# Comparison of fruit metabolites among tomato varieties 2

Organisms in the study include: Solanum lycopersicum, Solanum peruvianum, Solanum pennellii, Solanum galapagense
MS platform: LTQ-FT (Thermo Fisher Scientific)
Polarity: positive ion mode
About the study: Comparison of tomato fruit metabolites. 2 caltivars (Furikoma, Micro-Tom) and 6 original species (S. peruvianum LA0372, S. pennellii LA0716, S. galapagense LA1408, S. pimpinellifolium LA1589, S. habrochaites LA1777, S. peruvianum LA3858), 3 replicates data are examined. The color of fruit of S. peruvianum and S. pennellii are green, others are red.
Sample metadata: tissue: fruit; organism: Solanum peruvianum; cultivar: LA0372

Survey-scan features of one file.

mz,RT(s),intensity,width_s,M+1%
610.314,173,4.4e3,28,-
539.612,175,1.0e4,57,-
376.034,175,8.9e3,22,-
812.924,175,6.8e3,48,-
377.043,175,6.3e3,17,-
359.741,178,7.2e3,15,-
312.000,178,4.2e3,12,-
1119.741,180,9.4e3,40,-
810.379,181,2.0e4,15,-
540.604,181,4.1e3,20,-
1118.743,183,7.5e3,13,-
415.199,185,1.6e4,55,-
810.938,186,2.6e4,18,-
379.039,186,6.8e3,30,-
311.002,188,4.3e4,12,-
1115.568,188,1.1e4,25,-
553.253,188,6.4e3,13,-
377.043,190,6.8e3,7,-
378.031,193,8.0e3,22,-
309.987,193,3.6e3,18,-
1140.663,195,1.1e4,15,-
821.411,195,1.0e4,18,-
571.330,195,8.2e3,10,-
1125.694,196,8.2e3,30,-
309.007,198,3.3e4,12,-
610.245,201,4.1e3,40,-
1080.554,203,6.9e3,13,-
609.291,205,5.6e4,30,-
1115.064,205,1.5e4,105,-
359.749,205,9.4e3,15,-
269.811,205,7.4e3,42,-
611.300,206,4.9e3,23,-
810.848,206,4.5e3,25,-
810.435,208,3.1e4,20,29
380.034,208,1.6e4,62,-
1361.766,208,9.9e3,8,-
1123.641,208,5.9e3,65,-
1217.571,210,2.2e4,72,-
359.744,210,7.9e3,49,-
579.271,210,7.1e3,18,-
